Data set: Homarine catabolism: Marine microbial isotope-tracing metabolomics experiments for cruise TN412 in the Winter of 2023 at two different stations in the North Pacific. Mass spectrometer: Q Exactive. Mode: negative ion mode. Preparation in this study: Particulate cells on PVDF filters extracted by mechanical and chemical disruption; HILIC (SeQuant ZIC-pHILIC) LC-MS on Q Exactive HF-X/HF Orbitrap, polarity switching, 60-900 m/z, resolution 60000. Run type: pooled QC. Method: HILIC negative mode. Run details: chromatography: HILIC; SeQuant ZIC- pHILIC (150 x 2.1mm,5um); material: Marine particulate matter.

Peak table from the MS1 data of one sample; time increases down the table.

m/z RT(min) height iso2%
177.077 4.38 2.1e5 -
144.056 4.38 2.0e5 -
121.040 4.38 2.0e5 -
149.046 4.38 1.8e5 -
116.024 4.38 1.8e5 -
173.082 4.38 1.8e5 -
97.040 4.38 1.7e5 -
172.062 4.38 1.6e5 -
134.071 4.38 1.5e5 -
187.062 4.38 1.5e5 -
189.078 4.38 1.4e5 -
69.008 4.38 1.4e5 -
119.060 4.38 1.3e5 -
135.055 4.38 1.2e5 -
190.073 4.38 1.2e5 -
161.046 4.38 1.2e5 -
174.078 4.38 1.1e5 -
148.062 4.38 1.1e5 -
202.073 4.38 1.1e5 -
160.051 4.38 1.1e5 -
125.035 4.38 1.1e5 -
146.035 4.38 9.1e4 -
165.077 4.38 9.1e4 -
95.060 4.38 8.9e4 -
140.046 4.38 8.7e4 -
188.057 4.38 8.1e4 -
191.093 4.38 7.8e4 -
139.050 4.38 7.6e4 -
201.089 4.38 7.3e4 -
142.040 4.38 7.2e4 -
119.035 4.38 7.1e4 -
151.062 4.38 7.1e4 -
138.030 4.38 7.0e4 -
149.082 4.38 6.8e4 -
147.030 4.38 6.5e4 -
169.051 4.38 6.4e4 -
135.030 4.38 6.3e4 -
228.089 4.38 6.2e4 -
112.039 4.38 6.1e4 -
112.050 4.38 5.8e4 -
61.027 4.38 5.8e4 -
123.019 4.38 5.6e4 -
150.030 4.38 5.2e4 -
76.003 4.38 5.2e4 -
243.100 4.38 5.1e4 -
179.057 4.38 5.0e4 -
143.035 4.38 4.6e4 -
215.068 4.38 4.3e4 -
96.044 4.38 4.3e4 -
108.019 4.40 1.8e5 -
146.071 4.40 1.8e5 -
122.024 4.40 1.3e5 -
104.024 4.40 9.2e4 -
174.067 4.40 7.0e4 -
134.059 4.40 5.8e4 -
117.045 4.40 5.6e4 -
61.037 4.40 5.1e4 -
196.062 4.40 4.6e4 -
94.003 4.40 4.6e4 -
96.969 4.41 4.2e4 -
377.983 4.41 3.8e4 -
82.953 4.43 3.7e5 -
227.202 4.43 5.0e4 -
89.023 4.43 4.5e4 -
255.100 4.43 3.7e4 -
84.950 4.44 1.7e5 -
89.013 4.46 1.6e5 -
119.024 4.46 1.4e5 -
133.040 4.46 1.3e5 -
183.067 4.46 9.0e4 -
108.038 4.46 8.8e4 -
164.046 4.46 7.7e4 -
191.057 4.46 6.6e4 -
131.060 4.46 5.2e4 -
201.078 4.46 5.0e4 -
110.024 4.46 4.7e4 -
176.082 4.46 4.7e4 -
159.030 4.46 4.5e4 -
125.071 4.46 4.4e4 -
207.088 4.46 4.1e4 -
230.105 4.46 3.8e4 -
61.036 4.47 5.8e4 -
212.132 4.47 4.4e4 -
546.825 4.47 4.4e4 -
194.905 4.47 4.4e4 -
61.043 4.47 4.0e4 -
72.008 4.49 4.2e4 -
95.979 4.52 1.6e5 -
61.001 4.53 2.7e5 -
114.935 4.53 6.2e4 -
61.017 4.58 3.0e5 -
184.007 4.58 5.6e4 -
61.004 4.58 5.3e4 -
114.935 4.59 4.6e4 -
155.001 4.63 8.6e4 -
148.112 4.63 5.0e4 -
471.943 4.64 4.8e4 -
140.046 4.66 6.0e4 -
79.029 4.67 7.9e4 -
115.050 4.67 3.8e4 -
61.016 4.69 4.1e5 -
211.912 4.69 6.1e4 -
212.235 4.69 5.3e4 -
76.003 4.69 5.1e4 -
546.825 4.70 4.5e4 -
172.957 4.70 4.0e4 -
170.996 4.72 6.4e4 -
311.169 4.72 5.1e4 -
87.008 4.73 1.2e5 -
103.039 4.75 1.2e5 -
127.050 4.75 5.4e4 -
119.060 4.76 1.1e5 -
150.030 4.76 6.3e4 -
268.925 4.76 4.5e4 -
201.089 4.76 4.0e4 -
171.138 4.78 4.1e4 -
137.046 4.79 5.5e4 -
146.054 4.79 3.8e4 -
134.046 4.81 2.9e5 -
176.082 4.81 4.6e4 -
129.055 4.81 4.3e4 -
77.968 4.82 3.6e4 -
135.944 4.86 1.7e5 -
162.078 4.90 1.1e5 -
183.067 4.90 9.7e4 -
237.089 4.90 5.2e4 -
119.035 4.90 4.7e4 -
72.992 4.90 4.1e4 -
249.970 4.92 1.3e5 -
165.077 4.92 1.1e5 -
230.105 4.92 4.9e4 -
112.051 4.92 4.7e4 -
377.983 4.92 4.2e4 -
140.977 4.93 4.2e4 -
178.026 4.93 4.0e4 -
241.084 4.95 4.1e4 -
123.019 4.95 3.8e4 -
115.039 4.96 1.2e5 -
114.935 4.96 5.5e4 -
212.018 4.96 4.4e4 -
157.012 4.96 3.7e4 -
61.000 4.98 3.8e5 -
211.912 4.98 5.0e4 -
199.170 4.99 6.0e4 -
207.088 5.01 4.5e4 -
235.121 5.04 1.0e5 -
146.024 5.04 4.5e4 -
471.944 5.04 3.8e4 -
214.081 5.05 1.4e5 -
61.036 5.05 8.6e4 -
201.089 5.05 7.2e4 -
152.082 5.05 3.7e4 -
76.987 5.09 1.8e5 -
193.073 5.10 5.3e4 -
155.035 5.12 5.7e4 -
171.067 5.13 3.9e5 -
147.067 5.13 3.9e5 -
110.035 5.13 3.9e5 -
186.078 5.13 3.0e5 -
67.029 5.13 2.5e5 -
189.078 5.13 1.9e5 -
161.082 5.13 1.5e5 -
191.093 5.13 8.3e4 -
169.051 5.13 7.4e4 -
203.093 5.13 7.2e4 -
211.073 5.13 6.7e4 -
199.073 5.13 6.4e4 -
272.019 5.13 6.3e4 -
189.089 5.13 5.4e4 -
83.035 5.13 5.3e4 -
123.019 5.13 5.2e4 -
119.048 5.13 4.1e4 -
227.105 5.13 3.7e4 -
159.067 5.15 3.8e5 -
111.055 5.15 3.8e5 -
114.019 5.15 1.0e5 -
135.043 5.15 8.8e4 -
84.008 5.15 8.7e4 -
238.127 5.15 4.2e4 -
95.060 5.16 9.8e4 -
93.045 5.16 7.8e4 -
112.039 5.16 6.1e4 -
266.089 5.16 6.0e4 -
137.071 5.16 6.0e4 -
187.073 5.16 5.9e4 -
237.089 5.16 4.2e4 -
288.072 5.18 4.6e4 -
239.140 5.19 7.4e4 -
178.026 5.19 4.5e4 -
135.050 5.22 7.6e4 -
612.797 5.24 5.2e4 -
66.017 5.24 4.0e4 -
61.043 5.25 4.2e4 -
85.040 5.27 4.0e4 -
377.983 5.27 3.9e4 -
226.960 5.27 3.7e4 -
61.017 5.30 2.2e5 -
473.283 5.30 5.2e4 -
212.132 5.30 4.1e4 -
61.027 5.31 8.0e4 -
